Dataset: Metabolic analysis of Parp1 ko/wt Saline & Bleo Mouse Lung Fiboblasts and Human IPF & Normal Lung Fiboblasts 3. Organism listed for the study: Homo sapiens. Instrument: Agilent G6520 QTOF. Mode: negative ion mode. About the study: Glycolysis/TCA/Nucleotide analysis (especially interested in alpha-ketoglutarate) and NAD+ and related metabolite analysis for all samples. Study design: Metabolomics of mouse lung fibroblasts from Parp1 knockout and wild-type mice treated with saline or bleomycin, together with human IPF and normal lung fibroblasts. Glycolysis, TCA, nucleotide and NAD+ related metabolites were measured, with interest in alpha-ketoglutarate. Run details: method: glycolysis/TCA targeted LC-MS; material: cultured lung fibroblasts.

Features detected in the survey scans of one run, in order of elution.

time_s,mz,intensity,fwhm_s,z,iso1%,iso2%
158,271.096,9.0e2,4,-,-,-
158,346.230,7.9e2,6,-,-,-
158,469.942,7.8e2,21,-,-,-
158,285.102,6.6e2,7,-,-,-
158,583.379,5.7e2,8,-,-,-
159,552.329,1.2e3,10,-,-,-
159,558.326,9.3e2,9,-,-,-
159,373.101,7.6e2,10,-,-,-
159,107.049,7.2e2,23,-,-,-
159,840.004,6.9e2,25,-,-,-
159,687.544,6.4e2,13,-,-,-
159,532.300,6.2e2,12,-,-,-
160,840.572,1.6e3,12,1,56,-
160,845.632,1.6e3,5,-,-,-
160,804.580,1.5e3,9,-,-,-
160,1008.005,1.4e3,24,1,36,-
160,165.043,1.4e3,8,-,-,-
160,305.114,1.4e3,6,-,-,-
160,357.931,1.3e3,24,-,-,-
160,866.593,1.3e3,10,1,50,-
160,1046.007,1.3e3,37,-,-,-
160,868.605,1.3e3,8,-,-,-
160,603.958,1.1e3,40,-,-,-
160,814.556,1.1e3,4,-,-,-
160,871.683,1.0e3,6,1,64,-
160,828.989,9.8e2,52,-,-,-
160,843.602,9.3e2,8,-,-,-
160,322.188,9.2e2,10,-,-,-
160,858.970,8.7e2,23,-,-,-
160,994.027,8.2e2,43,-,-,-
160,864.573,5.6e2,6,-,-,-
161,739.535,1.6e3,12,-,-,-
161,125.036,1.3e3,14,-,-,-
161,317.101,1.2e3,10,-,-,-
161,759.563,1.0e3,7,-,-,-
161,789.586,7.7e2,6,-,-,-
161,578.325,7.2e2,11,-,-,-
161,246.082,5.9e2,9,-,-,-
162,738.534,1.6e3,11,-,-,-
162,556.319,1.5e3,11,-,-,-
162,765.547,1.4e3,8,-,-,-
162,264.160,1.4e3,11,-,-,-
162,528.281,8.7e2,5,1,43,-
162,117.032,7.9e2,17,-,-,-
162,130.089,6.9e2,7,-,-,-
162,733.541,6.4e2,11,-,-,-
162,199.164,5.7e2,7,-,-,-
163,356.101,1.3e3,17,-,-,-
163,347.145,6.6e2,11,-,-,-
163,830.592,5.6e2,12,-,-,-
164,208.070,9.1e2,11,-,-,-
165,116.971,1.6e3,59,-,-,-
165,227.203,1.3e3,13,-,-,-
165,1034.987,8.4e2,101,-,-,-
165,279.230,6.8e2,10,-,-,-
166,183.069,1.4e3,6,-,-,-
166,154.946,8.7e2,19,-,-,-
166,332.061,7.5e2,13,-,-,-
166,137.042,6.0e2,6,-,-,-
166,471.172,5.9e2,7,-,-,-
167,242.173,1.2e3,10,-,-,-
167,143.108,1.1e3,10,-,-,-
167,734.520,8.8e2,4,-,-,-
167,269.247,8.8e2,21,-,-,-
167,593.975,8.5e2,21,-,-,-
167,347.008,7.2e2,13,-,-,-
167,1005.012,6.7e2,83,-,-,-
167,924.052,6.4e2,9,-,-,-
167,989.010,5.6e2,24,-,-,-
168,1042.046,1.4e3,10,-,-,-
168,152.933,7.8e2,12,-,-,-
168,136.045,5.9e2,20,-,-,-
169,760.520,1.6e3,12,-,-,-
169,223.023,1.4e3,30,-,-,-
169,303.231,9.1e2,98,-,-,-
169,298.997,6.6e2,10,-,-,-
170,432.130,8.4e2,17,-,-,-
170,770.545,7.5e2,13,-,-,-
171,725.528,1.5e3,15,-,-,-
171,211.130,1.1e3,24,-,-,-
171,174.990,8.0e2,35,-,-,-
171,501.192,7.3e2,16,-,-,-
172,734.511,1.4e3,7,1,48,-
172,796.563,8.4e2,22,-,-,-
172,340.993,6.0e2,6,-,-,-
173,698.510,1.4e3,15,1,48,-
173,297.068,1.0e3,10,-,-,-
173,766.784,7.6e2,8,-,-,-
173,269.081,7.4e2,23,-,-,-
173,672.497,6.5e2,12,-,-,-
173,686.489,6.0e2,12,-,-,-
173,387.017,5.9e2,14,-,-,-
174,780.029,1.3e3,26,-,-,-
174,730.538,1.1e3,20,-,-,-
174,754.545,7.2e2,17,-,-,-
174,1036.051,6.1e2,20,-,-,-
174,225.084,6.0e2,8,-,-,-
175,708.492,6.0e2,11,-,-,-
175,426.167,5.7e2,8,-,-,-
176,172.958,1.5e3,36,-,-,-
176,208.073,9.8e2,21,-,-,-
176,130.086,8.0e2,17,-,-,-
176,95.012,5.8e2,30,-,-,-
177,264.159,1.2e3,19,-,-,-
177,134.896,6.4e2,9,-,-,-
177,703.526,6.1e2,12,-,-,-
178,265.153,5.6e2,9,-,-,-
179,112.050,1.0e3,31,-,-,-
179,171.102,9.7e2,11,-,-,-
180,219.042,7.3e2,11,-,-,-
180,286.102,6.0e2,21,-,-,-
180,481.970,5.7e2,10,-,-,-
181,151.051,1.6e3,22,-,-,-
181,161.044,1.0e3,13,-,-,-
181,225.079,7.7e2,18,-,-,-
181,709.944,7.3e2,14,-,-,-
181,177.042,6.4e2,7,-,-,-
181,866.997,5.6e2,16,-,-,-
181,503.967,5.6e2,21,-,-,-
181,280.975,5.6e2,7,-,-,-
182,257.078,1.0e3,28,-,-,-
182,301.106,8.5e2,18,-,-,-
182,241.092,8.0e2,11,-,-,-
182,311.169,6.2e2,17,-,-,-
183,261.061,1.6e3,15,-,-,-
183,1008.005,1.2e3,52,-,-,-
183,433.129,6.3e2,10,-,-,-
183,968.991,6.3e2,15,-,-,-
183,340.987,6.2e2,23,-,-,-
184,281.247,1.6e3,43,-,-,-
184,307.047,7.2e2,9,-,-,-
185,297.072,6.8e2,23,-,-,-
185,1034.997,6.5e2,28,-,-,-
185,366.140,6.0e2,16,-,-,-
186,761.576,9.4e2,16,-,-,-
186,409.313,6.0e2,7,-,-,-
187,357.090,1.4e3,18,-,-,-
187,154.948,7.4e2,14,-,-,-
188,230.088,1.6e3,16,-,-,-
188,531.203,6.8e2,27,-,-,-
188,282.044,6.1e2,31,-,-,-
189,305.054,1.3e3,13,-,-,-
189,241.087,1.0e3,10,-,-,-
189,137.033,9.3e2,19,-,-,-
189,269.245,7.6e2,24,-,-,-
189,387.005,5.7e2,9,-,-,-
190,151.055,1.5e3,29,-,-,-
190,356.098,1.1e3,19,-,-,-
190,387.013,8.7e2,9,-,-,-
190,994.029,8.6e2,79,-,-,-
191,327.098,1.2e3,9,-,-,-
191,347.007,1.1e3,8,-,-,-
191,357.930,8.1e2,31,-,-,-
191,492.346,7.3e2,15,-,-,-
192,230.091,1.4e3,12,-,-,-
192,161.044,1.4e3,6,-,-,-
192,963.002,6.1e2,21,-,-,-
194,148.062,6.8e2,36,-,-,-
195,740.519,8.3e2,18,-,-,-
196,780.027,1.1e3,61,-,-,-
196,1062.019,7.6e2,44,-,-,-
196,293.058,7.2e2,25,-,-,-
197,176.988,1.3e3,32,-,-,-
197,737.545,1.0e3,8,-,-,-
197,327.103,9.8e2,11,-,-,-
197,152.931,8.0e2,38,-,-,-
197,709.938,6.7e2,13,-,-,-
197,701.519,6.3e2,9,-,-,-
198,227.200,1.6e3,136,-,-,-
198,271.089,9.8e2,9,-,-,-
198,242.177,9.1e2,12,-,-,-
198,183.004,8.1e2,16,-,-,-
198,757.975,6.4e2,21,-,-,-
198,426.165,5.8e2,9,-,-,-
199,792.541,1.3e3,15,-,-,-
199,154.945,9.2e2,20,-,-,-
199,137.035,5.7e2,19,-,-,-
200,172.957,1.2e3,54,-,-,-
200,305.048,1.2e3,15,-,-,-
201,528.307,1.1e3,14,-,-,-
201,596.331,9.9e2,20,-,-,-
201,171.100,9.5e2,37,-,-,-
201,177.037,6.2e2,22,-,-,-
202,815.487,1.3e3,16,-,-,-
202,130.086,9.1e2,9,-,-,-
202,770.511,9.0e2,25,-,-,-
202,824.556,6.7e2,14,-,-,-
203,310.123,1.2e3,12,-,-,-
203,525.282,7.1e2,13,-,-,-
203,293.175,7.1e2,24,-,-,-
203,770.521,7.0e2,11,-,-,-
204,174.991,7.9e2,27,-,-,-
204,347.006,6.8e2,10,-,-,-
204,1176.244,6.6e2,6,-,-,-
204,739.531,6.2e2,17,-,-,-
204,703.513,5.7e2,23,-,-,-
205,526.290,1.3e3,16,-,-,-
205,176.044,1.2e3,49,-,-,-
205,298.999,9.5e2,34,-,-,-
206,253.218,1.0e3,18,-,-,-
206,968.997,7.6e2,18,-,-,-
206,498.261,6.4e2,9,-,-,-
206,701.530,5.8e2,16,1,61,-
207,244.065,1.3e3,46,-,-,-
207,475.298,6.3e2,11,-,-,-
208,761.550,1.1e3,4,-,-,-
208,340.992,7.4e2,35,-,-,-
208,305.245,7.0e2,47,-,-,-
208,740.526,6.2e2,8,-,-,-
208,257.074,5.8e2,13,-,-,-
209,799.543,8.5e2,19,-,-,-
209,122.030,6.7e2,10,-,-,-
209,158.123,6.6e2,11,-,-,-
210,395.246,1.5e3,12,-,-,-
210,208.073,1.1e3,21,-,-,-
210,476.278,1.0e3,21,-,-,-
210,95.013,8.7e2,56,-,-,-
210,349.237,8.0e2,15,-,-,-
210,380.980,7.3e2,20,-,-,-
211,716.522,1.1e3,24,-,-,-
211,322.213,7.7e2,9,-,-,-
212,381.231,1.4e3,18,-,-,-
212,208.070,1.2e3,138,-,-,-
212,439.276,1.1e3,16,-,-,-
212,790.550,8.0e2,7,-,-,-
212,219.038,6.6e2,11,-,-,-
212,528.311,5.7e2,6,-,-,-
213,239.073,1.1e3,18,-,-,-
213,219.041,7.5e2,35,-,-,-
213,752.547,6.6e2,11,-,-,-
213,245.073,5.8e2,15,-,-,-
213,969.005,5.7e2,11,-,-,-
214,85.029,1.3e3,100,-,-,-
214,1062.019,1.1e3,43,-,-,-
214,785.977,1.0e3,8,-,-,-
214,425.252,9.3e2,17,-,-,-
214,225.080,6.2e2,13,-,-,-
214,469.287,5.8e2,14,-,-,-
214,453.276,5.6e2,11,-,-,-
215,281.247,1.6e3,22,-,-,-
215,116.971,1.5e3,14,-,-,-
215,357.931,7.5e2,8,-,-,-
215,1006.975,7.1e2,24,-,-,-
216,450.270,8.4e2,9,-,-,-
216,743.504,8.0e2,14,-,-,-
216,481.963,7.5e2,24,-,-,-
216,308.197,6.7e2,19,-,-,-
217,176.046,1.1e3,8,-,-,-
217,269.242,9.2e2,9,-,-,-
217,441.242,6.5e2,7,-,-,-
217,227.074,6.2e2,21,-,-,-
218,367.215,1.3e3,18,-,-,-
218,727.549,5.7e2,11,-,-,-
219,759.516,1.6e3,31,1,52,-
219,397.226,1.3e3,20,-,-,-
219,131.034,7.6e2,57,-,-,-
219,363.223,7.5e2,7,-,-,-
219,847.461,6.8e2,18,-,-,-
219,286.100,6.8e2,16,-,-,-
220,721.496,1.5e3,27,-,-,-
220,723.516,8.9e2,5,-,-,-
220,409.402,8.2e2,17,-,-,-
220,425.161,6.7e2,18,-,-,-
221,792.557,6.7e2,12,-,-,-
221,469.943,6.6e2,42,-,-,-
222,269.248,8.2e2,20,-,-,-
222,242.174,8.0e2,27,-,-,-
222,305.026,7.7e2,7,-,-,-
222,793.511,7.1e2,17,-,-,-
222,423.414,6.2e2,19,-,-,-
223,180.057,7.4e2,8,-,-,-
223,441.251,7.1e2,15,-,-,-
223,411.236,6.7e2,7,-,-,-
223,790.545,6.3e2,26,-,-,-
224,586.500,6.5e2,10,-,-,-
225,239.076,1.1e3,13,-,-,-
225,199.167,8.7e2,38,-,-,-
225,251.142,7.9e2,8,-,-,-
225,797.528,6.9e2,16,-,-,-
225,805.480,6.2e2,25,-,-,-
225,831.494,5.8e2,34,-,-,-
226,215.164,1.0e3,92,-,-,-
226,395.389,7.7e2,24,-,-,-
226,152.929,6.3e2,18,-,-,-
227,326.104,1.0e3,14,-,-,-
227,455.308,6.3e2,8,-,-,-
227,335.132,6.1e2,19,-,-,-
227,112.984,5.8e2,20,-,-,-
229,717.496,6.9e2,11,-,-,-
229,303.222,6.5e2,9,-,-,-
229,280.976,5.9e2,7,-,-,-
229,828.989,5.9e2,37,-,-,-
229,387.017,5.8e2,11,-,-,-
230,281.249,1.5e3,6,-,-,-
230,151.057,1.4e3,21,-,-,-
230,347.007,6.9e2,17,-,-,-
230,868.002,6.6e2,17,-,-,-
230,858.970,6.1e2,24,-,-,-
230,840.005,5.6e2,34,-,-,-
231,183.006,1.1e3,44,-,-,-
231,335.127,7.5e2,14,-,-,-
232,1008.009,1.1e3,49,1,34,-
232,299.002,8.1e2,16,-,-,-
232,393.372,7.6e2,17,-,-,-
232,387.321,6.8e2,5,-,-,-
232,495.330,6.3e2,18,-,-,-
232,391.355,6.1e2,19,-,-,-
233,131.032,9.0e2,13,-,-,-
233,586.493,7.3e2,26,-,-,-
233,209.067,5.6e2,17,-,-,-
234,821.527,6.3e2,27,-,-,-
234,763.535,5.8e2,16,-,-,-
236,796.026,1.1e3,13,-,-,-
236,136.891,8.9e2,38,-,-,-
236,417.073,5.9e2,15,-,-,-
236,340.987,5.7e2,17,-,-,-
237,744.553,1.0e3,30,-,-,-
237,778.568,8.7e2,24,-,-,-
237,794.547,7.8e2,40,-,-,-
237,797.536,6.1e2,23,-,-,-
237,385.310,5.8e2,11,-,-,-
237,361.306,5.8e2,23,-,-,-
238,218.033,1.6e3,86,-,-,-
238,397.330,8.8e2,24,-,-,-
238,385.303,7.9e2,17,-,-,-
238,682.584,7.0e2,20,1,60,-
238,387.325,6.7e2,11,-,-,-
238,242.079,5.6e2,12,-,-,-
239,174.989,8.4e2,23,-,-,-
239,999.010,7.8e2,12,-,-,-
239,793.527,6.3e2,9,-,-,-
239,260.101,5.9e2,16,-,-,-
239,211.067,5.7e2,13,-,-,-
240,251.132,1.1e3,17,-,-,-
240,353.340,9.9e2,24,-,-,-
240,467.302,9.5e2,20,-,-,-
240,363.327,9.4e2,13,-,-,-
240,305.025,9.0e2,10,-,-,-
240,366.345,8.6e2,22,-,-,-
240,818.570,5.9e2,26,-,-,-
241,289.107,1.6e3,26,-,-,-
241,199.169,7.6e2,43,-,-,-
241,271.084,7.6e2,34,-,-,-
242,151.054,9.6e2,9,-,-,-
242,219.039,9.3e2,6,-,-,-
242,383.310,7.8e2,16,-,-,-
242,340.324,5.7e2,7,-,-,-
243,275.166,1.1e3,13,-,-,-
243,723.513,7.4e2,27,-,-,-
243,369.120,7.4e2,13,-,-,-
243,340.330,7.3e2,16,-,-,-
243,228.068,5.9e2,23,-,-,-
243,116.927,5.9e2,30,-,-,-
244,193.051,1.3e3,10,-,-,-
244,212.088,1.3e3,19,-,-,-
244,767.539,9.8e2,15,-,-,-
244,356.267,8.9e2,4,-,-,-
245,325.307,1.6e3,13,-,-,-
245,149.043,6.4e2,52,-,-,-
245,716.526,5.9e2,11,-,-,-
246,188.045,8.5e2,38,-,-,-
246,792.549,7.0e2,27,-,-,-
247,337.309,1.1e3,21,-,-,-
247,358.279,1.0e3,22,-,-,-
248,325.310,1.5e3,12,-,-,-
248,762.529,9.5e2,14,-,-,-
248,377.084,7.3e2,75,-,-,-
248,395.260,6.0e2,7,-,-,-
249,356.263,1.6e3,18,-,-,-
249,219.044,8.0e2,7,-,-,-
249,356.174,7.9e2,19,-,-,-
249,795.529,6.4e2,11,-,-,-
250,312.298,1.2e3,15,-,-,-
250,299.003,9.9e2,21,-,-,-
250,499.364,8.8e2,25,-,-,-
250,968.995,6.5e2,65,-,-,-
250,716.512,6.0e2,9,-,-,-
251,212.091,1.2e3,10,-,-,-
251,347.009,9.2e2,10,-,-,-
251,299.143,7.8e2,17,-,-,-
252,208.072,1.0e3,8,-,-,-
252,828.985,6.9e2,20,-,-,-
252,369.120,6.1e2,10,-,-,-
253,228.064,9.4e2,21,-,-,-
253,722.515,8.5e2,8,-,-,-
253,334.281,8.1e2,26,-,-,-
253,366.219,7.9e2,8,-,-,-
253,335.291,7.0e2,20,-,-,-
253,343.244,5.8e2,9,-,-,-
254,121.035,1.3e3,7,-,-,-
254,356.177,7.1e2,7,-,-,-
255,507.296,1.3e3,23,-,-,-
255,283.158,8.8e2,11,-,-,-
255,281.034,5.7e2,6,-,-,-
256,174.992,9.3e2,21,-,-,-
256,152.932,6.6e2,14,-,-,-
256,340.990,6.4e2,34,-,-,-
256,257.237,5.8e2,10,-,-,-
257,310.277,1.2e3,20,-,-,-
257,321.227,8.7e2,27,-,-,-
